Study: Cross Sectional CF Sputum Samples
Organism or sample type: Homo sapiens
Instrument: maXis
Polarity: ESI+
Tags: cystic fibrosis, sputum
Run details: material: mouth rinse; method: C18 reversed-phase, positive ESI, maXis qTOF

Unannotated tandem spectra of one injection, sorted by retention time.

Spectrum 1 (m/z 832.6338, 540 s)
86.098: 0.16, 155.063: 0.13, 162.122: 0.11, 176.998: 0.13, 184.073: 1.00, 190.948: 0.14, 242.120: 0.11, 311.205: 0.13,
314.070: 0.12, 328.244: 0.15, 351.337: 0.13, 361.280: 0.16, 362.275: 0.12, 363.278: 0.13, 371.202: 0.13, 371.374: 0.13,
382.310: 0.12, 394.308: 0.11, 464.818: 0.13, 496.219: 0.13, 516.329: 0.24, 547.333: 0.12, 586.898: 0.14, 646.606: 0.11,
748.479: 0.11, 776.592: 0.18, 777.606: 0.23, 830.586: 0.12

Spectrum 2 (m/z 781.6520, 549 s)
165.210: 0.03, 202.035: 0.03, 216.922: 0.05, 243.942: 0.04, 255.149: 0.03, 265.255: 0.04, 273.730: 0.03, 297.984: 0.03,
312.040: 0.03, 320.326: 0.04, 320.981: 0.04, 339.288: 0.04, 354.815: 0.03, 360.918: 0.04, 363.726: 0.03, 374.330: 0.03,
378.828: 0.05, 384.295: 0.04, 385.234: 0.12, 391.322: 0.03, 419.237: 0.03, 423.344: 1.00, 424.344: 0.46, 424.806: 0.04,
425.351: 0.10, 427.321: 0.03, 607.427: 0.03, 778.587: 0.05

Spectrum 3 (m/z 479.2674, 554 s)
90.978: 0.10, 105.969: 0.06, 135.000: 0.09, 174.993: 0.09, 177.111: 0.08, 184.889: 0.05, 198.059: 0.10, 206.890: 0.12,
211.051: 0.09, 216.919: 0.06, 231.010: 0.11, 242.847: 0.09, 282.926: 0.07, 337.104: 0.10, 339.295: 0.10, 340.295: 0.12,
345.227: 0.08, 365.210: 0.07, 402.227: 0.09, 403.204: 0.10, 407.744: 0.07, 408.197: 0.07, 409.838: 0.07, 465.011: 0.08,
479.267: 1.00

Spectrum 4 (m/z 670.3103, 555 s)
136.008: 0.11, 147.118: 0.19, 184.880: 0.12, 227.137: 0.12, 255.041: 0.12, 281.097: 0.11, 305.074: 0.12, 329.100: 0.38,
345.131: 0.11, 346.788: 0.13, 347.047: 0.12, 385.157: 0.20, 409.060: 0.21, 411.058: 0.12, 485.099: 0.17, 530.764: 0.11,
540.615: 0.13, 541.154: 0.37, 541.790: 0.11, 542.167: 0.29, 597.221: 0.85, 598.225: 0.26, 599.236: 0.14, 600.207: 0.12,
604.496: 0.11, 653.281: 1.00, 654.290: 0.49, 655.297: 0.29

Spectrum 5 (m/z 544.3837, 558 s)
105.068: 0.11, 107.957: 0.12, 149.022: 0.13, 151.076: 0.24, 161.060: 0.13, 161.127: 0.11, 165.031: 0.11, 176.063: 0.13,
179.072: 0.35, 180.074: 0.12, 184.891: 0.12, 185.082: 0.43, 185.110: 0.11, 197.085: 0.36, 207.067: 0.70, 216.094: 0.13,
225.076: 1.00, 226.086: 0.15, 227.110: 0.13, 242.845: 0.20, 261.189: 0.12, 263.127: 0.12, 274.876: 0.11, 281.141: 0.21,
282.137: 0.11, 337.968: 0.11, 389.292: 0.16, 416.319: 0.11

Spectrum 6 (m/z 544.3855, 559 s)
133.066: 0.11, 133.083: 0.15, 134.068: 0.11, 135.004: 0.11, 151.073: 0.11, 158.967: 0.11, 161.057: 0.21, 162.062: 0.11,
164.927: 0.11, 179.072: 0.40, 180.075: 0.11, 184.889: 0.16, 185.077: 0.17, 189.053: 0.23, 190.055: 0.14, 197.084: 0.30,
198.093: 0.12, 207.065: 0.36, 218.083: 0.12, 225.078: 1.00, 226.074: 0.23, 233.063: 0.12, 281.141: 0.41, 298.208: 0.14,
299.146: 0.12, 299.191: 0.12, 329.405: 0.11, 411.264: 0.12

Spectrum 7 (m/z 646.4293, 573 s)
111.073: 0.11, 147.087: 0.12, 175.036: 0.11, 184.062: 0.13, 190.024: 0.11, 195.100: 0.12, 203.116: 0.14, 228.138: 0.12,
234.150: 0.11, 235.156: 0.15, 265.112: 0.11, 274.161: 0.11, 280.150: 0.26, 283.118: 0.19, 283.164: 0.12, 301.081: 0.12,
302.139: 0.15, 313.021: 0.11, 337.102: 0.16, 403.252: 0.11, 497.367: 0.11, 534.300: 0.12, 584.387: 0.14, 586.417: 0.13,
587.422: 0.11, 589.378: 0.17, 644.413: 0.37, 646.426: 1.00

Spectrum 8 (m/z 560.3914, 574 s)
107.080: 0.10, 121.025: 0.11, 133.065: 0.14, 134.072: 0.10, 135.079: 0.10, 151.077: 0.30, 179.070: 0.58, 193.080: 0.10,
197.081: 0.74, 208.132: 0.15, 213.106: 0.10, 236.127: 0.37, 237.130: 0.12, 239.090: 0.35, 254.151: 0.11, 276.124: 0.13,
276.199: 0.11, 336.140: 0.20, 340.101: 0.10, 388.242: 0.11, 391.213: 0.10, 446.251: 0.45, 448.268: 0.44, 449.278: 0.13,
500.078: 0.10, 503.333: 0.14, 558.374: 0.62, 560.390: 1.00

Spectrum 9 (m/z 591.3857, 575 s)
90.977: 0.12, 133.096: 0.11, 140.074: 0.12, 146.095: 0.18, 166.100: 0.16, 177.111: 0.35, 185.892: 0.14, 206.895: 0.14,
233.032: 0.12, 239.147: 0.17, 252.065: 0.11, 255.167: 0.12, 280.184: 0.13, 330.141: 0.13, 349.123: 0.12, 366.342: 0.12,
461.241: 0.14, 462.112: 0.14, 462.211: 0.11, 477.842: 0.12, 478.233: 0.14, 479.261: 0.34, 480.271: 0.28, 517.307: 0.14,
546.626: 0.12, 587.620: 0.13, 589.419: 0.11, 591.381: 1.00

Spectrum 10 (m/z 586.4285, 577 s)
131.103: 0.19, 132.107: 0.16, 153.054: 0.17, 154.055: 0.16, 157.122: 0.18, 163.076: 0.32, 167.075: 0.15, 179.066: 0.31,
181.048: 1.00, 181.087: 0.26, 182.055: 0.17, 184.882: 0.23, 191.102: 0.19, 207.062: 0.35, 209.083: 0.49, 218.253: 0.16,
225.078: 0.15, 233.153: 0.16, 235.059: 0.51, 253.074: 0.71, 284.211: 0.17, 309.140: 0.18, 322.067: 0.19, 327.178: 0.18,
348.258: 0.20, 407.261: 0.16, 558.494: 0.16, 584.382: 0.18

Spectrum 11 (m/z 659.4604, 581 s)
148.006: 0.15, 176.067: 0.15, 190.021: 0.16, 198.073: 0.14, 198.137: 0.18, 208.112: 0.14, 223.150: 0.15, 223.179: 0.18,
226.945: 0.17, 241.146: 0.14, 256.118: 0.15, 256.818: 0.25, 269.144: 0.18, 270.157: 0.14, 284.144: 0.15, 284.882: 0.15,
302.932: 0.14, 330.000: 0.14, 334.128: 0.20, 337.108: 0.16, 354.212: 0.15, 445.271: 0.19, 447.710: 0.16, 465.326: 0.16,
477.310: 0.16, 487.299: 0.22, 532.996: 0.14, 659.461: 1.00

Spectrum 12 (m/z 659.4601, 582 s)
77.966: 0.14, 134.999: 0.14, 147.062: 0.13, 177.096: 0.17, 190.026: 0.15, 200.948: 0.15, 223.147: 0.23, 225.167: 0.17,
251.131: 0.14, 271.098: 0.13, 301.213: 0.14, 333.140: 0.15, 334.132: 0.22, 342.789: 0.15, 349.190: 0.14, 353.203: 0.28,
363.285: 0.15, 465.333: 0.25, 477.307: 0.14, 487.322: 0.17, 547.336: 0.33, 577.458: 0.20, 599.441: 0.46, 600.438: 0.23,
635.698: 0.13, 643.287: 0.25, 644.293: 0.18, 659.461: 1.00

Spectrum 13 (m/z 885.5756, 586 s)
117.092: 0.12, 184.072: 0.10, 188.026: 0.11, 226.988: 0.15, 236.113: 0.11, 258.817: 0.11, 343.770: 0.10, 376.878: 0.11,
378.395: 0.12, 391.279: 0.10, 406.797: 0.13, 411.348: 0.09, 412.381: 0.10, 412.664: 0.10, 413.265: 0.25, 414.266: 0.30,
472.819: 0.09, 477.330: 0.09, 495.302: 1.00, 496.309: 0.32, 503.932: 0.10, 558.636: 0.11, 605.552: 0.12, 678.871: 0.10,
717.601: 0.10, 736.603: 0.13, 841.617: 0.12, 854.794: 0.09

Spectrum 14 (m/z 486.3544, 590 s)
107.087: 0.03, 133.082: 0.03, 135.106: 0.04, 151.008: 0.04, 167.074: 0.04, 177.114: 0.07, 184.890: 0.08, 196.875: 0.04,
213.922: 0.04, 223.129: 0.03, 224.893: 0.04, 230.928: 0.04, 249.063: 0.05, 262.104: 0.10, 301.215: 0.04, 305.123: 0.10,
321.118: 0.04, 325.182: 0.04, 337.120: 0.04, 355.312: 0.04, 361.192: 0.32, 374.228: 0.29, 374.353: 0.03, 375.232: 0.08,
417.251: 0.04, 434.252: 0.04, 446.205: 0.04, 486.353: 1.00

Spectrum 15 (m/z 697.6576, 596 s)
87.045: 0.11, 105.033: 0.10, 115.083: 0.10, 158.008: 0.08, 162.052: 0.10, 191.027: 0.11, 196.869: 0.08, 200.954: 0.10,
228.935: 0.09, 228.966: 0.10, 231.983: 0.08, 243.939: 0.09, 245.849: 0.08, 262.949: 0.08, 276.804: 0.11, 311.893: 0.13,
315.961: 0.08, 318.876: 0.09, 323.105: 0.11, 324.112: 0.10, 326.162: 0.10, 360.143: 0.08, 360.323: 1.00, 361.326: 0.16,
441.302: 0.08, 487.353: 0.08, 572.435: 0.09, 694.466: 0.09

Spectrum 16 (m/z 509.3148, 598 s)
135.002: 0.04, 149.043: 0.06, 151.052: 0.04, 162.052: 0.04, 163.002: 0.03, 168.031: 0.04, 185.903: 0.05, 205.115: 0.05,
217.086: 0.05, 239.150: 0.04, 242.867: 0.04, 265.065: 0.04, 302.134: 0.04, 307.119: 0.04, 307.144: 0.04, 310.032: 0.05,
321.120: 0.04, 324.821: 0.05, 357.873: 0.04, 365.194: 0.03, 377.193: 0.05, 377.207: 0.04, 378.186: 0.04, 430.846: 0.03,
489.511: 0.03, 497.548: 0.04, 507.257: 0.05, 509.315: 1.00

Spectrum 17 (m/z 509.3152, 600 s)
89.061: 0.14, 98.918: 0.11, 104.011: 0.09, 110.103: 0.13, 111.046: 0.09, 135.002: 0.11, 151.011: 0.09, 171.095: 0.09,
184.892: 0.16, 185.895: 0.11, 199.983: 0.12, 231.006: 0.08, 232.141: 0.09, 237.968: 0.09, 239.756: 0.09, 283.177: 0.11,
295.922: 0.09, 308.179: 0.09, 322.118: 0.10, 327.942: 0.11, 328.979: 0.10, 337.113: 0.13, 339.255: 0.11, 376.236: 0.11,
382.326: 0.12, 423.348: 0.12, 507.214: 0.10, 509.314: 1.00

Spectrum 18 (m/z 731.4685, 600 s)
80.950: 0.08, 111.081: 0.08, 111.117: 0.08, 119.996: 0.08, 148.094: 0.09, 184.074: 0.10, 200.205: 0.08, 216.097: 0.08,
216.925: 0.09, 226.953: 0.08, 254.825: 0.08, 278.928: 0.08, 305.919: 0.08, 343.221: 0.08, 354.216: 0.09, 370.792: 0.08,
393.295: 0.11, 399.326: 0.08, 400.733: 0.08, 400.996: 0.08, 407.346: 0.08, 411.243: 0.10, 431.019: 0.08, 500.168: 0.08,
509.879: 0.08, 567.784: 0.08, 727.980: 0.09, 731.471: 1.00

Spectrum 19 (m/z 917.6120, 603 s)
135.080: 0.09, 149.060: 0.09, 190.932: 0.09, 233.178: 0.09, 256.844: 0.09, 372.152: 0.09, 415.175: 0.64, 416.181: 0.10,
417.168: 0.15, 471.236: 0.38, 472.240: 0.15, 527.301: 1.00, 528.299: 0.18, 563.233: 0.29, 564.240: 0.10, 581.241: 0.38,
582.241: 0.21, 584.233: 0.09, 619.295: 0.28, 620.307: 0.14, 637.299: 0.45, 638.272: 0.15, 638.307: 0.24, 675.355: 0.21,
693.361: 0.15, 694.362: 0.18, 704.983: 0.09, 731.421: 0.18

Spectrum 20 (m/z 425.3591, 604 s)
162.051: 0.08, 163.907: 0.15, 164.029: 0.14, 164.047: 0.05, 175.030: 0.11, 175.952: 0.12, 180.963: 0.09, 184.890: 0.37,
190.024: 0.06, 215.087: 0.10, 254.105: 0.08, 264.864: 0.08, 274.220: 0.11, 306.311: 0.07, 312.188: 0.09, 314.983: 0.08,
316.116: 0.16, 318.017: 0.05, 324.319: 0.09, 343.165: 0.10, 347.855: 0.09, 350.350: 0.07, 389.276: 0.06, 422.281: 0.11,
425.360: 1.00

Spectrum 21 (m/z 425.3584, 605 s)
87.975: 0.07, 105.003: 0.06, 124.087: 0.07, 128.952: 0.07, 132.989: 0.06, 135.008: 0.08, 152.995: 0.09, 177.831: 0.06,
181.112: 0.06, 184.072: 0.06, 184.888: 0.10, 185.889: 0.06, 197.148: 0.06, 218.021: 0.05, 219.974: 0.08, 244.100: 0.07,
244.864: 0.05, 253.933: 0.07, 260.280: 0.09, 283.280: 0.06, 286.834: 0.05, 287.990: 0.06, 309.335: 0.07, 311.285: 0.05,
368.252: 0.05, 407.329: 0.09, 409.724: 0.08, 425.359: 1.00

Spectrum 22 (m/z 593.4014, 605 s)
133.084: 0.24, 134.024: 0.13, 162.049: 0.14, 164.110: 0.13, 177.087: 0.12, 183.065: 0.14, 184.892: 0.14, 185.077: 0.12,
190.018: 0.12, 195.060: 0.22, 211.247: 0.12, 213.077: 0.54, 225.146: 0.16, 249.110: 0.13, 277.065: 0.13, 289.186: 0.13,
366.011: 0.12, 380.431: 0.13, 421.257: 0.15, 458.321: 0.13, 479.266: 0.18, 481.282: 0.24, 533.385: 0.28, 535.313: 0.12,
573.385: 0.12, 591.386: 0.48, 591.450: 0.13, 593.400: 1.00

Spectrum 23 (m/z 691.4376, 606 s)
88.027: 0.07, 155.834: 0.07, 162.049: 0.07, 169.005: 0.08, 176.070: 0.08, 189.834: 0.09, 190.901: 0.07, 223.099: 0.09,
233.078: 0.10, 251.092: 0.56, 252.093: 0.07, 253.104: 0.08, 270.104: 0.10, 279.163: 0.07, 326.901: 0.07, 327.139: 0.08,
333.178: 0.07, 403.223: 0.07, 425.107: 0.07, 427.772: 0.07, 456.365: 0.07, 516.329: 0.09, 631.416: 0.13, 632.436: 0.14,
633.446: 0.07, 688.471: 0.16, 689.478: 0.15, 691.435: 1.00

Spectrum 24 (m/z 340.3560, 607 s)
88.077: 0.09, 89.078: 0.06, 98.095: 0.06, 100.075: 0.07, 130.124: 0.08, 135.003: 0.08, 181.083: 0.06, 185.965: 0.03,
191.179: 0.05, 206.784: 0.06, 212.239: 0.04, 213.109: 0.07, 215.095: 0.05, 255.142: 0.06, 268.134: 0.06, 287.198: 0.04,
321.147: 0.08, 321.318: 0.05, 323.185: 0.05, 326.136: 0.05, 338.339: 0.06, 340.356: 1.00

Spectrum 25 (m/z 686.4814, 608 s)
73.901: 0.12, 133.084: 0.12, 145.073: 0.14, 187.074: 0.19, 201.109: 0.13, 205.093: 0.16, 226.951: 0.12, 233.022: 0.13,
251.091: 1.00, 251.948: 0.13, 252.094: 0.18, 269.102: 0.50, 270.104: 0.46, 275.089: 0.12, 279.156: 0.13, 288.183: 0.12,
306.152: 0.13, 308.149: 0.32, 309.149: 0.19, 325.164: 0.43, 325.312: 0.14, 346.898: 0.12, 347.150: 0.15, 364.216: 0.15,
371.152: 0.14, 378.955: 0.13, 510.993: 0.13, 631.412: 0.14

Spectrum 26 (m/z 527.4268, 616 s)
80.950: 0.16, 90.976: 0.14, 104.009: 0.14, 120.005: 0.13, 123.126: 0.10, 135.002: 0.12, 150.133: 0.15, 159.124: 0.10,
161.134: 0.13, 177.080: 0.11, 184.888: 0.11, 190.024: 0.14, 208.897: 0.13, 209.080: 0.12, 210.085: 0.10, 242.850: 0.14,
265.045: 0.13, 265.181: 0.11, 266.186: 0.11, 275.110: 0.10, 293.976: 0.10, 303.171: 0.14, 324.903: 0.14, 333.197: 0.10,
401.207: 0.12, 447.500: 0.12, 524.592: 0.13, 527.428: 1.00

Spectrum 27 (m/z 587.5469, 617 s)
90.979: 0.11, 100.091: 0.14, 172.001: 0.12, 176.079: 0.12, 206.887: 0.11, 207.064: 0.11, 212.057: 0.11, 213.077: 0.11,
233.027: 0.11, 242.850: 0.17, 243.939: 0.12, 249.918: 0.11, 260.114: 0.12, 267.891: 0.12, 287.199: 0.12, 300.081: 0.13,
314.870: 0.12, 318.983: 0.12, 344.766: 0.11, 395.194: 0.13, 398.040: 0.17, 398.365: 0.13, 406.128: 0.11, 416.911: 0.11,
422.392: 0.11, 455.297: 0.11, 538.925: 0.11, 587.551: 1.00

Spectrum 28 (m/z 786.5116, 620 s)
175.135: 0.15, 176.063: 0.13, 184.077: 0.13, 191.017: 0.14, 222.764: 0.13, 245.154: 0.13, 258.155: 0.14, 270.971: 0.13,
272.173: 0.18, 282.141: 0.13, 312.040: 0.13, 328.766: 0.14, 330.156: 0.15, 341.194: 0.12, 346.177: 0.17, 348.945: 0.16,
365.181: 0.20, 397.144: 0.13, 454.792: 0.13, 552.325: 0.12, 574.377: 0.13, 575.717: 0.13, 605.395: 0.13, 605.547: 0.15,
706.551: 0.15, 726.490: 0.21, 727.510: 0.16, 786.512: 1.00

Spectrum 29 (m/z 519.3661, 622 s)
80.948: 0.05, 82.942: 0.04, 88.977: 0.04, 126.077: 0.05, 135.005: 0.04, 138.908: 0.07, 147.024: 0.04, 158.964: 0.06,
168.035: 0.04, 184.886: 0.05, 190.026: 0.05, 191.072: 0.05, 216.927: 0.06, 218.920: 0.04, 263.853: 0.04, 287.068: 0.05,
295.109: 0.04, 296.114: 0.05, 340.292: 0.04, 362.915: 0.04, 402.854: 0.04, 407.240: 0.40, 407.302: 0.07, 408.248: 0.07,
409.251: 0.07, 415.925: 0.04, 517.426: 0.04, 519.365: 1.00

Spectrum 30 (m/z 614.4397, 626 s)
107.969: 0.05, 120.000: 0.05, 129.099: 0.05, 134.019: 0.05, 135.000: 0.10, 162.049: 0.05, 179.184: 0.06, 183.941: 0.06,
192.964: 0.05, 214.065: 0.08, 216.919: 0.05, 226.948: 0.05, 257.057: 0.05, 271.975: 0.05, 276.113: 0.05, 282.274: 0.05,
282.819: 0.06, 284.825: 0.06, 285.812: 0.05, 325.968: 0.06, 342.230: 0.06, 390.185: 0.17, 391.187: 0.08, 502.313: 0.38,
503.319: 0.10, 503.367: 0.05, 504.310: 0.10, 614.441: 1.00

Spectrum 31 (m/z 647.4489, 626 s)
104.005: 0.09, 133.087: 0.10, 141.166: 0.09, 147.065: 0.09, 152.006: 0.12, 177.072: 0.10, 181.083: 0.09, 184.888: 0.10,
208.081: 0.11, 226.953: 0.12, 233.026: 0.10, 243.938: 0.09, 254.876: 0.09, 255.066: 0.09, 257.784: 0.09, 282.121: 0.09,
285.151: 0.10, 306.914: 0.09, 311.882: 0.10, 334.279: 0.09, 368.808: 0.09, 385.898: 0.09, 404.758: 0.10, 423.186: 0.10,
439.012: 0.11, 535.320: 0.15, 558.575: 0.10, 647.451: 1.00

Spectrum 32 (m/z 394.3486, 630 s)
90.978: 0.09, 116.055: 0.11, 119.007: 0.13, 121.028: 0.09, 125.057: 0.11, 134.098: 0.35, 135.098: 0.33, 142.940: 0.15,
151.016: 0.15, 161.137: 0.10, 184.891: 0.10, 195.041: 0.13, 198.219: 0.12, 212.236: 0.10, 213.013: 0.09, 223.880: 0.08,
226.958: 0.13, 248.982: 0.07, 275.278: 0.11, 306.172: 0.10, 319.188: 0.10, 322.257: 0.07, 323.267: 0.23, 349.268: 0.11,
356.276: 0.11, 394.346: 1.00

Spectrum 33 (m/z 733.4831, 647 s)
129.056: 0.11, 180.110: 0.13, 184.888: 0.12, 198.868: 0.14, 207.113: 0.12, 216.916: 0.11, 218.917: 0.13, 230.131: 0.14,
233.193: 0.13, 257.105: 0.12, 268.959: 0.12, 279.082: 0.19, 281.123: 0.11, 297.092: 0.12, 332.061: 0.11, 340.951: 0.14,
362.933: 0.14, 368.025: 0.13, 373.153: 0.13, 392.793: 0.19, 392.888: 0.14, 464.016: 0.12, 595.515: 0.12, 621.345: 0.23,
673.451: 0.15, 730.512: 0.37, 730.576: 0.13, 733.483: 1.00

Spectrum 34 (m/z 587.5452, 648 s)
104.021: 0.09, 134.019: 0.11, 135.002: 0.09, 155.011: 0.11, 169.036: 0.13, 174.045: 0.10, 189.005: 0.08, 196.866: 0.09,
199.177: 0.09, 200.855: 0.08, 200.957: 0.10, 216.929: 0.09, 218.952: 0.08, 225.895: 0.13, 235.161: 0.09, 239.131: 0.08,
242.846: 0.08, 256.961: 0.09, 257.092: 0.08, 264.899: 0.09, 267.913: 0.11, 295.094: 0.08, 313.069: 0.11, 323.943: 0.08,
339.294: 0.09, 359.043: 0.08, 403.379: 0.08, 587.546: 1.00

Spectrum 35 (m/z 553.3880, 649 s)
89.061: 0.10, 90.980: 0.08, 97.117: 0.08, 105.013: 0.08, 133.089: 0.10, 134.024: 0.08, 135.004: 0.11, 140.903: 0.08,
147.012: 0.10, 165.010: 0.12, 190.021: 0.08, 191.012: 0.10, 215.046: 0.08, 223.060: 0.14, 234.025: 0.08, 250.917: 0.09,
255.281: 0.08, 263.203: 0.15, 303.195: 0.08, 306.854: 0.08, 312.173: 0.09, 313.180: 1.00, 314.185: 0.20, 315.173: 0.16,
380.811: 0.08, 550.623: 0.33, 551.628: 0.32, 553.389: 0.19

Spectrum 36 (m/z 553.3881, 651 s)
148.935: 0.04, 158.966: 0.05, 162.993: 0.04, 176.067: 0.05, 177.066: 0.04, 177.114: 0.06, 210.046: 0.03, 216.924: 0.06,
217.044: 0.03, 226.948: 0.03, 235.182: 0.04, 256.910: 0.04, 264.199: 0.04, 269.105: 0.04, 269.134: 0.03, 300.037: 0.03,
307.233: 0.04, 313.181: 1.00, 314.185: 0.18, 314.220: 0.03, 315.181: 0.06, 352.824: 0.03, 379.094: 0.04, 550.625: 0.12,
550.701: 0.04, 550.741: 0.05, 551.628: 0.15, 553.389: 0.31

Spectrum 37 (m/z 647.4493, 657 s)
112.091: 0.10, 132.984: 0.07, 133.939: 0.10, 135.003: 0.07, 158.969: 0.06, 161.122: 0.08, 163.005: 0.07, 178.095: 0.06,
183.066: 0.07, 211.063: 0.14, 216.925: 0.09, 217.924: 0.06, 229.068: 0.07, 239.990: 0.13, 246.126: 0.07, 264.140: 0.07,
264.204: 0.07, 311.030: 0.08, 313.183: 0.06, 322.168: 0.07, 327.773: 0.07, 354.961: 0.07, 411.832: 0.06, 423.215: 0.07,
529.305: 0.06, 535.325: 0.11, 536.324: 0.13, 647.452: 1.00

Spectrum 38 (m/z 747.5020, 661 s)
117.094: 0.14, 133.087: 0.11, 147.011: 0.11, 183.066: 0.12, 184.077: 0.18, 206.901: 0.12, 216.922: 0.29, 216.960: 0.11,
218.921: 0.12, 226.955: 0.21, 233.084: 0.26, 251.095: 0.16, 252.088: 0.11, 263.982: 0.13, 269.101: 0.59, 274.142: 0.11,
312.108: 0.12, 313.183: 0.12, 313.887: 0.14, 335.232: 0.11, 502.844: 0.15, 527.377: 0.11, 542.832: 0.13, 575.360: 0.11,
687.484: 0.13, 744.532: 0.14, 745.545: 0.32, 747.503: 1.00

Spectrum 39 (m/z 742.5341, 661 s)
117.093: 0.19, 135.041: 0.13, 193.144: 0.16, 205.088: 0.15, 207.096: 0.14, 208.894: 0.21, 216.925: 0.20, 217.077: 0.14,
223.098: 0.15, 246.114: 0.14, 251.093: 1.00, 252.093: 0.49, 253.095: 0.15, 254.823: 0.14, 269.103: 0.38, 276.147: 0.15,
284.920: 0.15, 285.074: 0.16, 299.108: 0.14, 306.124: 0.19, 315.863: 0.16, 317.922: 0.14, 342.859: 0.16, 381.220: 0.17,
400.233: 0.14, 452.718: 0.15, 630.406: 0.15, 742.531: 0.50

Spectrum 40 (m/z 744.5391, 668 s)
127.074: 0.21, 162.053: 0.21, 163.002: 0.19, 172.037: 0.21, 190.018: 0.29, 196.000: 0.18, 207.099: 0.21, 215.069: 0.29,
216.923: 0.25, 224.026: 0.18, 226.948: 0.18, 234.080: 0.24, 251.092: 0.47, 253.100: 0.20, 269.101: 1.00, 270.107: 0.40,
271.918: 0.23, 380.866: 0.18, 381.227: 0.21, 442.966: 0.18, 462.925: 0.18, 489.312: 0.23, 575.352: 0.23, 635.433: 0.19,
636.375: 0.27, 723.304: 0.18, 742.579: 0.17, 744.537: 0.95

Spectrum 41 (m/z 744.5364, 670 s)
85.105: 0.14, 125.899: 0.17, 160.059: 0.13, 162.048: 0.16, 164.103: 0.13, 176.073: 0.15, 190.021: 0.15, 196.864: 0.13,
205.090: 0.14, 218.920: 0.21, 223.090: 0.13, 229.149: 0.18, 247.085: 0.15, 251.092: 0.22, 252.093: 0.15, 254.073: 0.13,
269.103: 0.24, 270.110: 0.22, 270.804: 0.14, 297.957: 0.14, 308.153: 0.23, 347.973: 0.13, 381.270: 0.13, 397.251: 0.14,
407.892: 0.14, 634.427: 0.14, 742.524: 0.30, 744.538: 1.00

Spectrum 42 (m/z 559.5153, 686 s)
82.945: 0.15, 90.979: 0.12, 134.990: 0.11, 135.011: 0.11, 158.964: 0.14, 163.007: 0.11, 172.071: 0.10, 184.980: 0.12,
198.994: 0.11, 211.056: 0.12, 216.922: 0.11, 217.076: 0.12, 218.926: 0.11, 226.948: 0.12, 256.952: 0.11, 280.120: 0.16,
284.717: 0.11, 289.960: 0.14, 300.959: 0.11, 313.048: 0.12, 337.276: 0.11, 339.910: 0.12, 356.159: 0.12, 371.086: 0.13,
401.214: 0.15, 415.186: 0.15, 511.378: 0.12, 559.518: 1.00

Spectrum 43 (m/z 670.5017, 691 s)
90.985: 0.09, 115.074: 0.08, 127.117: 0.09, 158.018: 0.08, 176.071: 0.11, 195.950: 0.10, 206.903: 0.12, 226.951: 0.13,
240.968: 0.08, 265.033: 0.10, 277.126: 0.10, 284.269: 0.09, 288.947: 0.09, 288.996: 0.09, 291.877: 0.11, 295.909: 0.09,
327.208: 0.10, 381.127: 0.11, 393.268: 0.09, 394.878: 0.08, 422.135: 0.08, 446.264: 0.11, 470.864: 0.08, 529.552: 0.10,
558.376: 0.27, 559.381: 0.09, 560.382: 0.12, 670.504: 1.00

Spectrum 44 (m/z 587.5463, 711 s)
78.929: 0.19, 128.954: 0.16, 135.007: 0.21, 148.013: 0.15, 148.960: 0.18, 160.035: 0.16, 185.117: 0.16, 189.052: 0.14,
191.008: 0.15, 216.930: 0.28, 217.088: 0.16, 218.996: 0.14, 256.911: 0.19, 268.812: 0.14, 277.091: 0.14, 320.908: 0.18,
324.827: 0.16, 325.167: 0.18, 325.791: 0.19, 348.855: 0.16, 360.988: 0.16, 389.153: 0.17, 425.070: 0.18, 460.327: 0.18,
465.215: 0.14, 551.501: 0.14, 585.537: 0.13, 587.543: 1.00

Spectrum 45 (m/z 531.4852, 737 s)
80.944: 0.09, 90.979: 0.13, 104.005: 0.10, 132.986: 0.11, 135.002: 0.23, 147.012: 0.19, 158.966: 0.11, 160.038: 0.15,
162.999: 0.17, 167.013: 0.10, 184.888: 0.23, 189.025: 0.10, 206.901: 0.10, 226.953: 0.37, 227.209: 0.10, 231.956: 0.09,
234.074: 0.16, 259.130: 0.15, 269.096: 0.13, 271.118: 0.09, 287.010: 0.09, 306.054: 0.10, 311.886: 0.17, 358.749: 0.09,
362.929: 0.10, 397.155: 0.10, 415.296: 0.10, 531.481: 1.00
